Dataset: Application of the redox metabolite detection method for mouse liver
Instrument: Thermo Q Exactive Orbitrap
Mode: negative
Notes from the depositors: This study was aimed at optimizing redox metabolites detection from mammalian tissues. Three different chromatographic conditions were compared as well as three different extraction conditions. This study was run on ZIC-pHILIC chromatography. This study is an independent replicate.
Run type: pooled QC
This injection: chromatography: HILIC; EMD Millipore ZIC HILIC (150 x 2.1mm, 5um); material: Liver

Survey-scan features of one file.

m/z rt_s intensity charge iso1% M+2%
212.963 596 7.3e4 - - -
526.087 596 7.0e4 - - -
331.126 596 5.9e4 - - -
568.975 596 4.7e4 - - -
618.050 596 3.9e4 - - -
513.123 596 3.6e4 - - -
402.987 597 1.6e5 1 17 18
88.004 597 9.7e4 - - -
515.034 597 8.3e4 - - -
152.996 597 6.0e4 - - -
145.123 597 5.7e4 - - -
150.002 597 5.2e4 - - -
366.966 597 4.8e4 - - -
423.009 597 4.4e4 - - -
386.983 597 4.0e4 - - -
472.063 597 4.0e4 - - -
518.070 597 3.6e4 - - -
365.003 598 3.0e5 1 8 -
371.020 598 7.5e4 - - -
351.006 598 5.3e4 - - -
192.988 599 5.0e5 - - -
401.026 599 4.1e5 1 10 4
171.013 599 1.4e5 - - -
537.017 599 1.4e5 - - -
245.971 599 9.8e4 - - -
226.964 599 8.7e4 - - -
170.995 599 4.4e4 - - -
558.999 599 3.8e4 - - -
466.003 600 6.4e4 1 29 -
115.077 600 4.2e5 1 10 -
99.009 600 3.8e5 - - -
207.015 600 1.4e5 - - -
598.037 600 1.0e5 1 14 -
567.983 600 9.5e4 - - -
290.968 600 9.3e4 - - -
170.996 600 5.5e4 - - -
137.024 600 5.1e4 - - -
210.034 600 5.0e4 - - -
210.987 600 3.7e4 - - -
218.031 600 3.6e4 - - -
407.028 601 5.2e4 - - -
620.021 601 5.0e4 - - -
286.060 602 5.2e5 - - -
257.982 602 4.9e5 - - -
409.044 602 4.6e5 - - -
375.038 602 4.5e5 1 16 -
527.044 602 3.9e5 1 25 -
391.033 602 3.3e5 1 11 -
340.126 602 3.3e5 1 15 -
473.081 602 2.3e5 1 19 -
335.017 602 1.7e5 - - -
211.001 602 1.5e5 - - -
570.999 602 1.4e5 - - -
379.069 602 1.4e5 - - -
374.042 602 1.2e5 - - -
359.043 602 1.2e5 - - -
368.056 602 1.2e5 1 25 -
393.049 602 1.1e5 - - -
351.058 602 1.1e5 - - -
259.985 602 1.1e5 - - -
408.047 602 1.1e5 - - -
332.063 602 1.1e5 - - -
541.023 602 9.7e4 - - -
319.048 602 7.9e4 - - -
611.148 602 6.9e4 - - -
296.021 602 6.8e4 - - -
371.084 602 6.5e4 - - -
635.136 602 6.3e4 - - -
300.040 602 6.1e4 - - -
497.070 602 6.0e4 - - -
662.104 602 5.9e4 - - -
274.000 602 5.8e4 - - -
321.001 602 5.7e4 - - -
273.038 602 5.7e4 - - -
257.042 602 5.2e4 - - -
330.040 602 5.1e4 - - -
408.060 602 5.0e4 - - -
425.039 602 3.9e4 - - -
230.022 603 4.8e4 - - -
73.029 604 3.2e5 - - -
427.054 604 1.6e5 1 11 -
337.056 604 5.5e4 - - -
247.049 604 5.1e4 - - -
194.082 604 4.5e4 - - -
421.039 604 4.3e4 - - -
426.057 604 4.0e4 - - -
448.005 606 7.3e4 - - -
410.047 606 5.4e4 1 26 -
515.056 607 3.5e5 1 15 2
533.066 607 1.3e5 1 16 -
647.066 607 1.0e5 1 21 -
200.174 607 7.0e4 - - -
517.025 607 5.2e4 - - -
173.082 607 4.2e4 - - -
113.061 607 4.0e4 - - -
557.082 607 3.6e4 - - -
383.047 608 2.3e5 1 17 -
345.011 608 1.8e5 1 13 -
99.009 609 4.2e5 - - -
487.100 609 4.1e5 1 20 6
401.058 609 2.5e5 1 14 -
527.044 609 2.4e5 - - -
375.038 609 2.4e5 - - -
385.063 609 2.1e5 - - -
428.027 609 2.1e5 1 18 -
361.018 609 2.0e5 1 11 -
628.059 609 2.0e5 1 23 -
340.125 609 2.0e5 - - -
203.067 609 1.9e5 - - -
280.023 609 1.9e5 - - -
335.017 609 1.4e5 - - -
164.057 609 1.3e5 - - -
185.057 609 1.2e5 - - -
419.069 609 9.6e4 - - -
111.020 609 9.5e4 - - -
332.063 609 8.4e4 - - -
175.033 609 7.5e4 - - -
236.037 609 7.2e4 - - -
390.037 609 6.9e4 - - -
379.029 609 6.4e4 - - -
165.997 609 5.4e4 - - -
493.027 609 5.2e4 - - -
103.040 609 5.0e4 - - -
294.994 609 4.9e4 - - -
130.999 609 4.5e4 - - -
84.991 609 4.4e4 - - -
499.061 609 4.2e4 - - -
613.142 609 4.1e4 - - -
190.036 609 3.9e4 - - -
650.041 609 3.7e4 - - -
286.060 610 2.3e5 - - -
379.069 610 7.0e4 - - -
111.009 611 4.8e5 - - -
168.991 611 1.8e5 - - -
163.025 611 1.1e5 - - -
357.104 611 1.1e5 1 20 -
213.002 611 5.2e4 - - -
127.004 611 4.3e4 - - -
537.037 611 3.9e4 - - -
152.035 611 3.8e4 - - -
174.052 613 5.9e4 - - -
260.993 614 1.4e5 1 19 12
586.993 614 1.2e5 1 22 -
416.947 614 7.5e4 - - -
519.980 614 4.1e4 - - -
169.992 615 4.8e5 - - -
152.989 615 4.2e5 - - -
426.937 615 3.4e5 1 18 9
138.986 615 2.8e5 - - -
229.987 615 2.0e5 - - -
570.998 615 2.0e5 - - -
295.885 615 1.6e5 - - -
110.991 615 1.6e5 - - -
321.985 615 1.5e5 1 13 -
350.976 615 1.5e5 1 12 -
276.987 615 1.4e5 - - -
130.087 615 1.4e5 - - -
297.883 615 1.1e5 - - -
275.013 615 1.1e5 1 16 -
237.124 615 9.1e4 - - -
362.994 615 9.0e4 - - -
277.996 615 8.3e4 - - -
116.072 615 7.0e4 - - -
277.943 615 6.9e4 - - -
335.043 615 6.7e4 - - -
111.045 615 5.9e4 - - -
166.023 615 5.5e4 - - -
192.973 615 5.2e4 - - -
98.743 615 4.6e4 - - -
114.056 615 4.6e4 - - -
531.943 615 4.5e4 - - -
275.979 615 4.5e4 - - -
261.980 615 4.3e4 - - -
398.956 615 4.1e4 - - -
152.981 618 1.7e5 - - -
405.029 618 4.9e4 - - -
423.040 618 4.5e4 - - -
390.982 618 4.0e4 - - -
396.970 620 1.0e5 - - -
228.997 620 3.9e4 - - -
171.041 620 3.7e4 - - -
369.022 622 2.0e5 - - -
267.073 622 1.2e5 - - -
362.993 622 1.1e5 - - -
394.987 622 1.0e5 - - -
166.054 622 7.9e4 - - -
321.985 622 7.9e4 - - -
416.948 622 5.7e4 - - -
539.067 622 4.2e4 - - -
188.939 624 5.1e4 - - -
103.004 624 5.1e4 - - -
140.978 624 4.7e4 - - -
231.027 624 4.4e4 - - -
154.947 624 3.7e4 - - -
391.004 625 6.5e4 - - -
348.044 626 2.1e5 1 17 -
275.125 626 2.1e5 1 13 -
173.016 626 2.0e5 - - -
156.943 626 1.1e5 - - -
122.968 626 6.0e4 - - -
222.915 626 4.8e4 - - -
228.932 626 3.8e4 - - -
78.959 629 9.0e4 - - -
76.970 631 2.1e5 - - -
236.988 631 6.1e4 - - -
572.001 631 4.9e4 - - -
259.977 631 4.4e4 - - -
416.948 631 3.6e4 - - -
259.971 634 5.4e4 - - -
445.017 634 4.3e4 - - -
105.019 635 4.7e5 - - -
322.045 635 3.2e5 1 11 -
177.004 635 8.2e4 - - -
237.989 635 5.6e4 - - -
312.994 635 5.5e4 - - -
238.910 635 5.0e4 - - -
117.056 635 4.4e4 - - -
133.020 635 4.2e4 - - -
252.973 635 4.0e4 - - -
364.991 637 4.9e5 - - -
129.019 637 4.8e5 - - -
112.986 637 4.8e5 - - -
355.089 637 3.0e5 - - -
426.937 637 2.0e5 - - -
331.072 637 1.3e5 - - -
340.125 637 1.0e5 - - -
172.142 637 9.0e4 - - -
317.032 637 8.8e4 - - -
229.987 637 8.8e4 - - -
304.061 637 8.7e4 - - -
336.887 637 8.7e4 - - -
276.988 637 7.9e4 - - -
275.022 637 6.6e4 - - -
321.985 637 6.5e4 - - -
169.087 637 6.3e4 - - -
98.974 637 5.3e4 - - -
309.047 637 5.3e4 - - -
333.027 637 5.3e4 - - -
335.043 637 4.6e4 - - -
420.022 637 3.7e4 - - -
154.996 637 3.7e4 - - -
292.923 638 3.9e4 - - -
194.947 639 5.0e5 - - -
333.059 639 4.0e5 1 8 -
176.936 639 3.9e5 - - -
216.928 639 3.2e5 - - -
357.000 639 2.5e5 1 11 -
314.906 639 2.1e5 - - -
198.918 639 1.2e5 - - -
412.883 639 8.2e4 - - -
453.066 639 6.3e4 - - -
334.880 639 5.7e4 - - -
220.900 639 4.0e4 - - -
168.991 639 3.9e4 - - -
261.948 641 4.5e5 1 7 10
254.913 641 1.0e5 - - -
174.947 642 1.5e5 - - -
118.952 642 1.1e5 - - -
378.982 642 9.8e4 - - -
136.962 642 6.8e4 - - -
476.958 642 6.7e4 - - -
425.040 642 5.5e4 - - -
434.865 642 5.4e4 - - -
341.109 642 4.9e4 - - -
356.092 642 3.9e4 - - -
236.903 642 3.7e4 - - -
349.022 643 1.2e5 1 19 -
261.038 643 7.7e4 - - -
259.984 644 3.9e5 - - -
426.937 644 1.9e5 - - -
260.993 644 1.8e5 - - -
492.943 644 1.6e5 1 13 -
229.987 644 1.4e5 - - -
276.987 644 1.4e5 - - -
259.977 644 1.3e5 - - -
586.993 644 1.1e5 1 15 -
407.028 644 1.1e5 1 23 -
321.985 644 1.0e5 - - -
152.927 644 9.9e4 - - -
409.043 644 8.4e4 - - -
365.995 644 7.9e4 - - -
391.033 644 7.5e4 - - -
304.061 644 6.6e4 - - -
362.993 644 5.3e4 - - -
398.955 644 5.2e4 - - -
416.947 644 4.8e4 - - -
531.943 644 4.3e4 - - -
348.026 644 3.9e4 - - -
566.980 644 3.6e4 - - -
629.137 645 1.8e5 1 21 8
467.046 646 7.7e4 - - -
221.060 646 3.7e4 - - -
393.013 647 4.8e4 - - -
112.986 648 5.0e5 - - -
115.076 648 4.3e5 - - -
136.033 648 4.3e5 - - -
326.974 648 1.5e5 1 9 -
387.010 648 9.7e4 - - -
348.956 648 7.5e4 - - -
328.937 648 6.6e4 - - -
408.992 648 5.7e4 - - -
290.036 649 1.5e5 - - -
152.989 650 3.8e5 - - -
259.985 650 2.8e5 - - -
260.993 650 1.2e5 - - -
503.055 650 1.1e5 1 24 -
426.938 650 9.8e4 - - -
276.987 650 8.2e4 - - -
286.060 650 6.8e4 - - -
570.998 650 6.6e4 - - -
199.001 650 6.4e4 - - -
340.125 650 5.7e4 - - -
332.062 650 5.2e4 - - -
586.993 650 5.1e4 - - -
503.162 650 5.0e4 - - -
406.032 650 4.3e4 - - -
304.061 650 3.8e4 - - -
489.027 650 3.6e4 - - -
531.943 650 3.6e4 - - -
121.030 653 4.3e5 - - -
179.056 653 4.2e5 - - -
228.997 653 2.7e5 - - -
212.033 653 9.6e4 - - -
135.025 653 8.8e4 - - -
387.118 653 7.0e4 1 20 -
519.037 653 4.0e4 - - -
127.040 653 3.7e4 - - -
291.037 653 3.7e4 - - -
445.054 654 4.6e5 1 15 3
497.055 654 1.5e5 - - -
535.037 654 4.4e4 - - -
459.001 654 3.9e4 - - -
157.012 655 1.4e5 - - -
437.019 655 1.1e5 1 18 -
319.044 655 9.2e4 - - -
415.037 655 5.3e4 - - -
456.993 655 4.7e4 - - -
220.147 655 4.4e4 - - -
473.170 655 3.7e4 1 25 -
100.040 655 3.6e4 - - -
115.076 657 4.1e5 - - -
263.475 657 1.3e5 2 30 -
137.034 657 1.1e5 - - -
135.034 657 6.0e4 - - -
310.988 657 5.3e4 - - -
104.035 657 4.0e4 - - -
396.961 658 3.5e5 - - -
306.985 658 3.0e5 - - -
505.989 658 2.5e5 1 16 7
325.520 658 1.1e5 - - -
527.957 658 8.8e4 1 30 14
685.011 658 8.2e4 1 11 -
259.984 658 4.7e4 - - -
351.038 658 4.4e4 - - -
282.020 659 5.4e5 2 19 -
402.995 659 1.5e5 1 9 -
257.981 659 1.5e5 1 13 -
602.987 659 8.1e4 1 26 -
96.977 659 7.1e4 - - -
391.033 659 7.0e4 - - -
365.995 659 4.4e4 - - -
453.021 659 3.9e4 - - -
652.049 660 8.9e4 1 17 -
587.031 661 1.5e5 1 18 -
790.942 661 8.8e4 - - -
176.020 661 5.8e4 - - -
206.989 661 3.6e4 - - -
189.052 664 5.1e4 - - -
78.959 666 1.8e5 - - -
559.069 666 4.9e4 - - -
185.118 666 4.5e4 - - -
180.522 668 2.5e5 - - -
482.010 668 5.6e4 - - -
406.015 668 4.5e4 - - -
570.074 668 3.9e4 - - -
180.989 668 3.7e4 - - -
384.033 670 1.9e5 1 9 -
282.085 670 8.6e4 - - -
310.008 672 3.7e4 2 50 -
112.986 675 4.7e5 - - -
306.985 675 3.5e5 - - -
742.072 675 3.4e5 1 27 -
309.507 675 2.5e5 1 8 -
184.986 675 1.5e5 - - -
257.982 675 1.4e5 1 19 28
357.000 675 1.0e5 - - -
118.999 675 6.7e4 - - -
622.083 675 6.3e4 1 12 -
426.937 675 5.9e4 - - -
570.998 675 5.8e4 1 30 -
197.977 675 5.8e4 - - -
295.885 675 5.7e4 - - -
367.052 675 5.5e4 - - -
503.055 675 4.6e4 - - -
365.995 675 4.5e4 - - -
260.992 675 3.6e4 - - -
467.045 676 4.8e4 - - -
620.023 676 3.8e4 - - -
558.066 677 2.3e5 - - -
147.030 677 2.0e5 - - -
